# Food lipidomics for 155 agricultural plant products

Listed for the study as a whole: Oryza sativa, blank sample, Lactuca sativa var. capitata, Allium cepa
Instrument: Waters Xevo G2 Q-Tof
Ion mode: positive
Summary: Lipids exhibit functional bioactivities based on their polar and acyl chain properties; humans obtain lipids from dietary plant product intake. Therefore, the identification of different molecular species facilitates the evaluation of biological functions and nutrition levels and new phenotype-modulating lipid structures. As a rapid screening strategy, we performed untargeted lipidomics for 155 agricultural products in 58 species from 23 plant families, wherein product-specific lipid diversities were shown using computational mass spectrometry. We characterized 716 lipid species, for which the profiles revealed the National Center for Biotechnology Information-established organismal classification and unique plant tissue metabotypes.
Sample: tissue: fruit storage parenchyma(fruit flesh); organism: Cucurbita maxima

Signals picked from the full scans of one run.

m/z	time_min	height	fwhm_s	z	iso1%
936.771	5.69	9.6e2	2	-	-
941.777	5.69	9.2e2	2	1	83
936.726	5.69	6.8e2	2	-	-
712.497	5.69	5.6e2	5	-	-
933.695	5.69	3.8e2	3	-	-
781.555	5.69	2.9e2	1	-	-
171.147	5.69	9.1e2	1	-	-
688.494	5.69	8.4e2	3	-	-
780.561	5.69	6.1e2	17	-	-
988.814	5.69	5.6e2	2	-	-
785.579	5.69	5.0e2	2	-	-
884.698	5.69	5.0e2	2	-	-
996.779	5.69	4.7e2	4	-	-
978.763	5.70	1.1e3	2	-	-
970.788	5.70	9.9e2	8	-	-
934.726	5.70	7.7e2	2	-	-
829.644	5.70	7.7e2	1	-	-
975.772	5.70	6.7e2	3	-	-
972.825	5.70	6.2e2	2	-	-
867.720	5.70	5.4e2	2	-	-
891.701	5.70	5.2e2	6	-	-
892.726	5.70	4.9e2	3	-	-
934.797	5.70	4.5e2	4	-	-
968.709	5.70	3.6e2	2	-	-
338.340	5.70	3.3e2	10	-	-
796.687	5.70	3.2e2	2	-	-
1034.841	5.70	3.1e2	2	-	-
896.749	5.70	1.1e3	5	1	31
971.788	5.70	1.0e3	2	-	-
858.661	5.70	8.8e2	2	-	-
810.628	5.70	8.5e2	2	-	-
969.804	5.70	8.2e2	3	-	-
940.785	5.70	7.8e2	2	-	-
392.282	5.70	6.9e2	2	-	-
972.732	5.70	6.0e2	2	-	-
1001.790	5.70	5.9e2	5	-	-
961.788	5.70	5.8e2	2	-	-
984.781	5.70	4.7e2	3	-	-
551.418	5.70	4.0e2	1	-	-
716.537	5.70	3.5e2	2	-	-
883.671	5.70	3.0e2	3	-	-
690.511	5.71	1.2e3	2	-	-
860.664	5.71	6.9e2	2	-	-
856.717	5.71	6.6e2	2	-	-
640.552	5.71	5.2e2	4	-	-
913.751	5.71	1.3e3	3	-	-
895.718	5.71	1.0e3	2	-	-
985.798	5.71	8.4e2	2	-	-
844.669	5.71	6.2e2	7	-	-
822.664	5.71	5.9e2	2	-	-
1018.805	5.71	3.3e2	2	-	-
979.761	5.72	1.0e3	5	-	-
939.778	5.72	9.9e2	2	-	-
839.658	5.72	6.5e2	4	-	-
878.730	5.72	5.0e2	2	-	-
800.616	5.72	4.0e2	2	-	-
978.778	5.72	1.4e3	1	-	-
963.753	5.72	1.2e3	2	-	-
391.275	5.72	1.1e3	2	-	-
147.932	5.72	8.8e2	12	-	-
973.798	5.72	7.9e2	3	1	73
960.809	5.72	6.2e2	3	-	-
907.753	5.72	5.9e2	1	-	-
816.646	5.72	5.6e2	4	-	-
951.681	5.72	4.9e2	2	-	-
1003.799	5.72	4.5e2	4	-	-
714.512	5.72	4.0e2	2	-	-
845.655	5.72	3.7e2	4	-	-
985.824	5.72	2.9e2	3	-	-
1017.799	5.72	2.9e2	3	-	-
949.769	5.72	1.1e3	3	-	-
938.769	5.72	9.6e2	4	-	-
895.754	5.72	8.4e2	2	-	-
949.706	5.72	7.8e2	4	-	-
712.478	5.72	5.3e2	2	-	-
870.726	5.72	5.0e2	2	-	-
923.704	5.72	3.9e2	2	-	-
757.558	5.72	3.5e2	1	-	-
987.834	5.72	3.2e2	2	-	-
895.730	5.73	1.1e3	2	-	-
149.023	5.73	1.1e3	5	-	-
827.628	5.73	9.4e2	2	-	-
988.812	5.73	9.1e2	2	-	-
958.774	5.73	8.0e2	6	-	-
913.734	5.73	7.6e2	2	-	-
980.797	5.73	4.3e2	2	-	-
955.775	5.73	1.1e3	2	-	-
956.766	5.73	1.1e3	9	-	-
941.761	5.73	1.0e3	6	-	-
991.828	5.73	1.0e3	1	1	63
896.714	5.73	1.0e3	3	-	-
834.679	5.73	9.3e2	1	1	64
965.794	5.73	8.2e2	3	-	-
887.574	5.73	8.0e2	2	-	-
937.732	5.73	6.1e2	4	-	-
965.721	5.73	4.6e2	3	-	-
129.103	5.73	3.0e2	4	-	-
936.743	5.74	1.5e3	3	-	-
978.744	5.74	1.1e3	5	-	-
788.607	5.74	1.1e3	11	1	29
785.590	5.74	5.9e2	2	-	-
839.638	5.74	5.2e2	3	-	-
975.785	5.74	4.9e2	2	-	-
190.951	5.74	4.2e2	3	-	-
894.713	5.74	1.4e3	2	-	-
898.717	5.74	9.5e2	2	-	-
959.772	5.74	9.0e2	6	-	-
973.775	5.74	7.8e2	2	-	-
874.687	5.74	7.2e2	2	-	-
989.814	5.74	7.1e2	14	-	-
953.788	5.74	7.0e2	5	-	-
986.770	5.74	5.9e2	3	-	-
933.784	5.74	5.5e2	2	-	-
935.756	5.74	5.0e2	4	-	-
938.738	5.75	1.0e3	3	-	-
690.506	5.75	8.3e2	5	-	-
957.755	5.75	8.1e2	2	-	-
190.957	5.75	7.3e2	3	-	-
752.653	5.75	7.1e2	1	-	-
954.773	5.75	6.8e2	1	-	-
756.556	5.75	6.7e2	4	-	-
1005.788	5.75	6.3e2	2	-	-
1046.783	5.75	5.6e2	5	-	-
671.459	5.75	4.9e2	2	-	-
1007.818	5.75	3.5e2	3	-	-
953.827	5.75	3.4e2	2	-	-
862.715	5.75	3.0e2	2	-	-
960.761	5.75	1.3e3	4	1	60
987.797	5.75	1.2e3	5	-	-
874.726	5.75	9.0e2	3	-	-
973.817	5.75	6.9e2	5	-	-
710.664	5.75	3.3e2	2	-	-
875.703	5.76	1.1e3	2	-	-
149.930	5.76	8.5e2	2	-	-
1001.761	5.76	8.2e2	4	-	-
279.161	5.76	3.8e2	2	-	-
1019.819	5.76	3.6e2	2	-	-
761.593	5.76	1.4e3	3	-	-
965.766	5.76	1.1e3	2	-	-
987.784	5.76	7.9e2	4	-	-
313.270	5.76	5.6e2	2	-	-
958.736	5.76	4.2e2	2	-	-
827.636	5.77	1.2e3	6	-	-
988.788	5.77	8.2e2	3	-	-
778.665	5.77	7.6e2	2	-	-
788.630	5.77	7.2e2	5	-	-
877.728	5.77	6.8e2	2	-	-
749.624	5.77	2.9e2	2	-	-
1000.777	5.77	8.5e2	1	-	-
868.710	5.77	7.2e2	6	-	-
781.548	5.77	6.9e2	1	-	-
906.783	5.77	5.9e2	4	-	-
838.647	5.77	5.8e2	4	-	-
830.659	5.77	5.1e2	3	-	-
870.717	5.77	3.5e2	2	-	-
960.811	5.77	3.5e2	4	-	-
963.771	5.77	1.4e3	5	-	-
869.701	5.77	1.0e3	2	-	-
959.787	5.77	8.8e2	2	-	-
188.957	5.77	8.1e2	9	-	-
979.738	5.77	7.8e2	2	-	-
837.632	5.77	7.2e2	4	-	-
992.804	5.77	6.6e2	4	-	-
857.680	5.77	6.2e2	3	-	-
907.723	5.77	5.7e2	5	-	-
965.683	5.77	4.2e2	4	-	-
1018.835	5.77	3.1e2	3	-	-
895.750	5.78	1.1e3	3	-	-
936.758	5.78	9.8e2	5	-	-
952.697	5.78	8.3e2	3	-	-
794.637	5.78	7.3e2	2	-	-
896.732	5.78	7.0e2	3	-	-
984.788	5.78	7.0e2	1	-	-
961.752	5.78	6.3e2	5	-	-
898.732	5.78	6.0e2	3	-	-
980.791	5.78	5.0e2	4	-	-
885.724	5.78	4.2e2	2	-	-
1019.835	5.78	3.4e2	5	-	-
828.643	5.78	1.6e3	7	-	-
874.711	5.78	1.4e3	2	-	-
873.733	5.78	1.0e3	3	-	-
689.490	5.78	7.0e2	5	-	-
666.566	5.78	6.9e2	3	1	67
712.478	5.78	5.2e2	3	-	-
691.511	5.78	5.1e2	4	-	-
889.725	5.78	4.5e2	5	-	-
823.679	5.78	4.3e2	8	-	-
837.694	5.78	3.6e2	5	-	-
171.149	5.78	3.4e2	7	-	-
1030.783	5.78	3.4e2	5	-	-
968.769	5.79	1.0e3	5	-	-
778.654	5.79	1.0e3	3	1	63
784.574	5.79	8.9e2	4	-	-
573.477	5.79	6.1e2	3	-	-
606.507	5.79	5.0e2	5	-	-
691.521	5.79	4.9e2	8	-	-
716.513	5.79	4.1e2	6	-	-
806.582	5.79	2.9e2	4	-	-
1033.819	5.79	2.9e2	3	-	-
740.640	5.80	1.4e3	5	-	-
